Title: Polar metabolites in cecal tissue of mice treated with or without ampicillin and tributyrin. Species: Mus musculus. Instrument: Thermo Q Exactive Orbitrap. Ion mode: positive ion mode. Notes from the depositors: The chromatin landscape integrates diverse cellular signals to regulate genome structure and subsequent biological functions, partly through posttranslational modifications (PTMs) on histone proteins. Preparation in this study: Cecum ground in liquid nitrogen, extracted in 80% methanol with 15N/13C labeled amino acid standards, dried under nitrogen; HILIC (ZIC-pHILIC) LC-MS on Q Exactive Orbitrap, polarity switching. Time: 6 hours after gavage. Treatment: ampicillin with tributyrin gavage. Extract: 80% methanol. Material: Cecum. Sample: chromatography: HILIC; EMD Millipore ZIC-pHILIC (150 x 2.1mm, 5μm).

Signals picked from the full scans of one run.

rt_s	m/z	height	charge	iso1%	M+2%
403	130.123	5.3e4	-	-	-
403	70.065	5.2e4	-	-	-
403	218.139	5.1e4	-	-	-
405	283.104	6.7e5	1	11	3
405	230.102	5.0e5	1	10	-
405	102.091	1.6e5	-	-	-
405	229.118	1.0e5	-	-	-
405	424.365	6.9e4	-	-	-
405	98.071	6.4e4	-	-	-
405	87.092	5.3e4	-	-	-
405	204.069	5.1e4	-	-	-
405	241.093	5.1e4	-	-	-
405	339.345	5.0e4	-	-	-
405	599.394	2.1e5	1	44	9
405	635.415	1.0e5	1	40	13
407	72.977	2.1e5	-	-	-
407	166.086	9.3e4	-	-	-
407	250.051	8.0e4	-	-	-
407	159.076	6.1e4	-	-	-
407	332.186	5.9e4	-	-	-
407	131.162	5.2e4	-	-	-
407	441.373	3.7e5	1	34	7
409	100.076	5.6e5	-	-	-
409	248.113	5.6e4	-	-	-
409	342.202	5.0e4	-	-	-
409	761.303	2.0e5	1	44	-
409	617.405	1.0e5	-	-	-
409	781.473	7.6e4	1	53	-
409	605.441	5.9e4	1	46	-
410	161.137	7.7e4	-	-	-
410	233.201	6.3e4	-	-	-
410	162.076	5.2e4	-	-	-
411	557.301	1.9e5	1	19	-
411	503.119	1.4e5	1	26	-
411	581.384	5.7e4	-	-	-
414	240.102	3.0e5	1	22	-
414	270.155	1.5e5	-	-	-
414	60.081	9.1e4	-	-	-
414	189.131	6.6e4	-	-	-
415	556.298	6.4e5	-	-	-
